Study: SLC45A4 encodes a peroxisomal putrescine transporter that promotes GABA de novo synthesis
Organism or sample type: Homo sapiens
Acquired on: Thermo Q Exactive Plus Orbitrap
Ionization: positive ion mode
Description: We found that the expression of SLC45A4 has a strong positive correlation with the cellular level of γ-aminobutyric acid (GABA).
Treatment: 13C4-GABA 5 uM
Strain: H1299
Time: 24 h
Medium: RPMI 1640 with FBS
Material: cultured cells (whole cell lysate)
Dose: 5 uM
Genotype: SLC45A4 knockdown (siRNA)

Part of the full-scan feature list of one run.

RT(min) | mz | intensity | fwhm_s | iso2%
6.74 | 362.956 | 2.4e5 | 11 | -
6.74 | 408.308 | 2.2e5 | 11 | -
6.74 | 564.909 | 1.6e5 | 7 | -
6.74 | 547.940 | 1.2e5 | 5 | -
6.74 | 544.905 | 1.6e5 | 8 | -
6.74 | 648.890 | 1.2e5 | 5 | -
6.74 | 638.914 | 7.7e4 | 4 | -
6.75 | 249.001 | 2.6e5 | 12 | -
6.75 | 331.003 | 2.4e5 | 12 | -
6.75 | 356.912 | 1.0e5 | 5 | -
6.75 | 105.999 | 8.5e4 | 4 | -
6.75 | 575.898 | 8.3e4 | 3 | -
6.75 | 486.863 | 6.7e4 | 4 | -
6.75 | 198.951 | 5.7e4 | 8 | -
6.75 | 654.826 | 4.6e4 | 2 | -
6.75 | 368.950 | 9.3e4 | 7 | -
6.76 | 380.899 | 2.6e5 | 6 | -
6.76 | 462.902 | 1.8e5 | 5 | -
6.76 | 304.007 | 1.8e5 | 10 | -
6.76 | 524.903 | 1.4e5 | 5 | -
6.76 | 208.025 | 1.3e5 | 25 | -
6.76 | 422.884 | 1.2e5 | 6 | -
6.76 | 79.022 | 1.2e5 | 94 | -
6.76 | 252.928 | 1.1e5 | 6 | -
6.76 | 598.974 | 1.1e5 | 3 | -
6.76 | 340.881 | 1.0e5 | 5 | -
6.76 | 402.881 | 9.5e4 | 6 | -
6.76 | 78.956 | 7.3e4 | 17 | -
6.76 | 168.099 | 6.8e4 | 5 | -
6.76 | 216.128 | 6.7e4 | 8 | -
6.76 | 330.008 | 2.7e5 | 11 | -
6.76 | 233.078 | 2.2e5 | 11 | -
6.76 | 400.902 | 2.1e5 | 6 | -
6.76 | 450.948 | 1.8e5 | 6 | -
6.76 | 323.002 | 1.4e5 | 10 | -
6.76 | 358.918 | 1.1e5 | 7 | -
6.76 | 184.889 | 9.3e4 | 7 | -
6.76 | 327.349 | 8.8e4 | 6 | -
6.76 | 464.882 | 6.8e4 | 4 | -
6.76 | 161.110 | 5.9e4 | 3 | -
